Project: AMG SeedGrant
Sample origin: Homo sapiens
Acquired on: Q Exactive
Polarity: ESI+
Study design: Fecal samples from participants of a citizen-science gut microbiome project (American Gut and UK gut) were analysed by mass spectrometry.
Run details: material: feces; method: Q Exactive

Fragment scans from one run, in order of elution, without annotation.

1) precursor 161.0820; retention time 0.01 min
79.0297  5.44 / 92.0499  5.40 / 93.0452  33.13
94.0406  2.41 / 95.0608  9.72 / 96.0448  11.91
107.0605  3.69 / 108.0559  4.06 / 111.0555  5.51
119.0606  13.59 / 120.0557  58.40 / 121.0635  16.25
134.0712  12.07 / 161.0820  100.00

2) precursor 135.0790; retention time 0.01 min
84.0323  10.06 / 93.0452  97.12 / 94.0530  93.70
95.0607  4.25 / 135.0791  100.00

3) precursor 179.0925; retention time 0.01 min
95.0608  14.69 / 137.0821  100.00 / 179.0925  17.64

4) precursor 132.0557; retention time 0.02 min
80.0500  10.68 / 91.0295  100.00 / 105.0450  16.75
132.0556  20.47

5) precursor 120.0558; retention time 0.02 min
79.0296  53.76 / 93.0452  40.62 / 120.0558  100.00

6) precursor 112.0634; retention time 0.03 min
83.0609  63.44 / 94.0531  4.19 / 95.0610  15.42
97.0403  4.92 / 112.0635  100.00

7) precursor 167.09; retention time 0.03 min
125.0822  100.00 / 149.0232  12.95 / 167.0926  15.73

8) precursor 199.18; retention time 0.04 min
83.0861  6.57 / 97.1017  3.14 / 100.0760  35.69
111.1173  13.38 / 199.1805  100.00

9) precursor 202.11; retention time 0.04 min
161.0820  100.00 / 179.0926  36.89 / 202.1090  17.58

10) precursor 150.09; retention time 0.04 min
81.0451  21.64 / 89.0571  16.74 / 108.0561  100.00
122.0315  72.59

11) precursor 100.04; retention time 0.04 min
82.0734  5.65 / 83.0860  56.55 / 85.0401  30.42
100.0397  100.00

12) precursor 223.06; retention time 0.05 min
89.0602  14.70 / 118.9868  12.19 / 149.0231  12.52
223.0634  100.00

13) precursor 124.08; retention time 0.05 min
82.0531  54.30 / 83.0503  17.85 / 83.0564  100.00

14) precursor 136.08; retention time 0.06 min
84.0326  4.76 / 85.0353  3.49 / 91.0553  4.32
93.0453  34.77 / 94.0426  9.30 / 94.0479  61.43
94.0540  28.91 / 95.0557  57.52 / 95.0612  21.34
136.0829  100.00

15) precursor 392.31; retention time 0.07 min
149.0233  100.00 / 150.0266  48.85 / 167.0338  24.56
168.0372  14.43

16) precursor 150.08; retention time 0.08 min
81.0452  30.47 / 108.0558  100.00 / 122.0322  74.01

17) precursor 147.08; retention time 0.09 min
105.0450  40.48 / 147.0792  100.00

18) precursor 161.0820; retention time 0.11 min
79.0296  7.32 / 92.0499  5.58 / 93.0451  33.59
94.0404  3.15 / 95.0607  10.83 / 96.0448  13.13
107.0608  3.53 / 108.0559  3.90 / 111.0556  5.50
119.0606  10.63 / 120.0558  62.79 / 121.0635  17.52
134.0712  10.72 / 136.0506  2.76 / 161.0820  100.00

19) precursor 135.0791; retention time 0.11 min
84.0323  10.44 / 93.0452  98.34 / 94.0530  94.73
135.0791  100.00

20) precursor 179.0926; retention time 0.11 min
95.0608  14.93 / 137.0821  100.00 / 179.0926  17.93

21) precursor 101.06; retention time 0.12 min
83.0248  24.54 / 83.0497  100.00 / 101.0600  61.43

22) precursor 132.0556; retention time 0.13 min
80.0500  14.12 / 91.0295  100.00 / 105.0450  23.57
132.0556  27.83

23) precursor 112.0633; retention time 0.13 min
89.0024  100.00 / 98.0076  72.07 / 107.0127  4.47

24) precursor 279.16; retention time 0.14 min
149.0233  100.00 / 167.0337  9.45 / 255.8805  80.03
273.8573  7.06 / 273.8918  10.28

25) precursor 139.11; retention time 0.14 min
90.9481  4.92 / 98.9616  7.39 / 113.9639  19.64
115.9643  26.83 / 116.9721  100.00 / 131.9742  9.85

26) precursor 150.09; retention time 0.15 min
85.9458  6.82 / 103.9563  7.84 / 105.9633  23.06
118.9432  6.31 / 119.9510  5.12 / 122.9642  5.63
126.9720  100.00 / 128.9513  8.52 / 140.9512  59.57
144.9824  64.11 / 146.9742  16.89

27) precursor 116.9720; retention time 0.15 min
75.9358  6.13 / 87.0046  25.07 / 92.9489  5.87
94.0125  6.24 / 98.9620  5.38 / 100.1125  26.81
113.9641  58.59 / 116.9722  100.00

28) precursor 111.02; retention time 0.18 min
87.0046  10.45 / 88.0047  77.98 / 97.0099  100.00
106.0151  14.25

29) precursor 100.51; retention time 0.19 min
89.0024  100.00 / 98.0076  98.24

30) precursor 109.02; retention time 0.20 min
77.0016  4.65 / 86.0069  100.00 / 88.0049  4.93
95.0120  17.64

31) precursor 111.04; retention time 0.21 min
87.0045  14.62 / 88.0047  99.37 / 97.0099  100.00
106.0151  8.58

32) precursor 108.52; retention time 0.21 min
77.0016  5.39 / 85.0073  5.35 / 85.9458  4.39
86.0069  100.00 / 88.0047  17.85 / 88.9529  5.46
95.0120  19.67 / 97.0098  14.78

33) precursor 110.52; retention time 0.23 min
77.9993  5.37 / 87.0045  100.00 / 88.0046  12.84
90.9481  4.62 / 96.0097  15.55 / 97.0099  10.49

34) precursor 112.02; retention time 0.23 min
88.0051  4.71 / 88.9528  61.47 / 89.0024  97.02
97.0102  5.11 / 98.0076  100.00 / 106.9632  16.38
107.0132  8.45

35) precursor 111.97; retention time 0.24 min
88.0049  7.50 / 88.9528  73.78 / 89.0024  87.01
97.0099  6.88 / 98.0076  100.00 / 106.9632  16.59
107.0130  9.94 / 111.9687  18.70

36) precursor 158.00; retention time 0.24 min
78.9976  4.69 / 97.0080  27.88 / 102.0919  5.49
106.9922  34.77 / 111.9686  22.06 / 125.0026  100.00
129.9787  13.94

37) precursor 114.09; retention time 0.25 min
90.9481  100.00 / 108.9585  18.80 / 114.0915  27.95

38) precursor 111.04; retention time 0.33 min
79.0187  12.65 / 83.0500  4.33 / 83.0613  4.05
87.0045  34.69 / 88.0047  100.00 / 97.0099  99.07
106.0155  7.36

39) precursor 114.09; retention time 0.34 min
90.9481  100.00 / 108.9585  21.29 / 114.0915  41.48

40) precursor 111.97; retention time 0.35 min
88.9528  100.00 / 89.0024  51.66 / 98.0076  59.23
106.9631  28.93 / 111.9687  30.42

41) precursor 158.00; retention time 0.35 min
78.9975  4.71 / 88.9528  4.29 / 97.0079  26.29
102.0917  4.24 / 106.9922  36.23 / 111.9685  35.33
125.0026  100.00 / 129.9788  20.02

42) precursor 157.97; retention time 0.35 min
78.9976  4.13 / 97.0080  21.50 / 102.0918  5.24
106.9922  32.96 / 111.9686  26.54 / 125.0026  100.00
129.9789  13.57

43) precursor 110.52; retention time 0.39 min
77.9992  4.17 / 87.0045  100.00 / 88.0046  11.44
96.0097  19.42 / 97.0099  10.38

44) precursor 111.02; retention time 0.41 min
79.0182  9.73 / 83.0498  4.77 / 87.0045  29.37
88.0046  100.00 / 96.0097  4.54 / 97.0099  97.75
106.0151  12.54

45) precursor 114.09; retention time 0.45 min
90.9481  100.00 / 108.9585  20.95 / 114.0915  46.85

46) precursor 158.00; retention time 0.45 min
97.0080  24.34 / 102.0920  8.50 / 106.9922  33.67
111.9687  22.94 / 125.0026  100.00 / 129.9788  12.72

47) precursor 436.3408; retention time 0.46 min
89.9618  4.66 / 149.0231  100.00 / 158.9661  6.20
167.0338  40.87 / 180.8942  11.51 / 196.8682  36.16
279.1577  13.48 / 300.8425  6.74 / 316.8206  11.54
316.9131  48.05 / 338.7991  37.48

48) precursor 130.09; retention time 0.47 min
84.0449  100.00 / 84.0813  76.37 / 130.0863  42.94

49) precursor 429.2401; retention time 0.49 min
122.9247  22.20 / 124.9228  23.25 / 174.8964  2.08
188.9113  1.83 / 190.9117  9.75 / 192.9106  2.47
196.8660  2.22 / 196.8784  7.48 / 208.8836  6.59
210.8951  2.63 / 212.8434  10.43 / 234.8330  2.37
263.9789  1.85 / 276.8712  8.56 / 276.9640  1.87
344.8528  1.84 / 354.7832  6.88 / 429.2398  100.00

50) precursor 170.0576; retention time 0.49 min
82.9900  4.86 / 110.9845  11.11 / 152.0319  2.77
152.0707  5.44 / 170.0577  100.00

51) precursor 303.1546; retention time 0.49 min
112.8958  1.12 / 122.9247  7.78 / 133.0606  1.28
147.0768  1.10 / 166.9711  1.44 / 186.1223  1.49
213.1226  12.65 / 218.8590  5.98 / 221.0547  1.29
226.8673  1.53 / 234.8325  11.54 / 235.0557  4.90
236.8702  5.22 / 252.8450  1.96 / 280.1626  1.16
303.1546  100.00

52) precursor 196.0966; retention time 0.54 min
80.0500  3.26 / 81.0340  2.35 / 83.0497  2.72
96.0448  40.45 / 101.0600  24.99 / 110.0605  2.12
150.0914  1.68 / 172.9524  3.41 / 196.0967  100.00

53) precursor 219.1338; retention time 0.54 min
84.0448  16.29 / 84.0812  9.68 / 86.0969  100.00
90.0554  22.42 / 101.0713  10.18 / 110.0602  32.16
118.0864  48.47 / 120.0656  27.92 / 130.0860  8.78
148.0602  12.82 / 155.0808  9.03 / 172.9524  16.54
173.1282  53.83 / 190.9637  7.22 / 201.0868  25.12
201.1229  33.67 / 202.0712  8.09 / 219.1332  85.79

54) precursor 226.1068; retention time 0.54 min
94.0654  4.71 / 95.0687  3.22 / 96.0448  8.44
101.0601  10.35 / 108.0447  6.61 / 109.0764  2.64
110.0604  4.38 / 126.0550  25.27 / 131.0339  1.76
140.0341  3.55 / 164.0684  2.10 / 164.0824  1.56
182.1286  2.20 / 184.9697  1.57 / 202.9805  2.91
208.0597  1.77 / 208.0941  5.98 / 226.1053  100.00

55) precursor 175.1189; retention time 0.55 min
112.0759  9.92 / 112.0871  4.08 / 116.0708  43.46
118.0866  2.50 / 129.1022  3.73 / 130.0975  15.92
157.1083  4.36 / 158.0923  18.87 / 175.1188  100.00

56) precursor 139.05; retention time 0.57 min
93.0451  8.27 / 95.0607  11.47 / 121.0398  57.32
139.0501  100.00

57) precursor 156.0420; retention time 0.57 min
95.0611  3.23 / 110.0715  56.40 / 130.0629  10.46
138.0744  2.31 / 156.0420  100.00

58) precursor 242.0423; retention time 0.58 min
101.0601  4.86 / 121.0765  14.71 / 143.0184  5.77
161.0287  5.71 / 162.0909  6.72 / 167.0820  30.44
180.0425  35.97 / 180.1017  23.68 / 190.9623  6.04
196.1096  59.66 / 209.0445  67.93 / 211.0708  17.88
216.0546  4.71 / 218.9833  57.79 / 224.0691  100.00
224.0914  21.10 / 236.9589  7.28 / 242.0401  22.04

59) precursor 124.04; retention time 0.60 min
80.0500  4.58 / 96.0448  10.32 / 101.0253  1.68
119.0190  1.63 / 124.0394  100.00

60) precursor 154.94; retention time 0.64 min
90.9484  6.60 / 95.0609  25.59 / 95.0862  4.40
100.0244  4.35 / 113.0178  5.36 / 113.9638  59.33
116.9663  34.06 / 119.9512  4.36 / 130.9820  26.95
131.9522  11.78 / 131.9740  32.08 / 136.9311  17.97
137.0708  100.00 / 144.9973  33.69 / 149.9614  11.61
154.9416  81.64
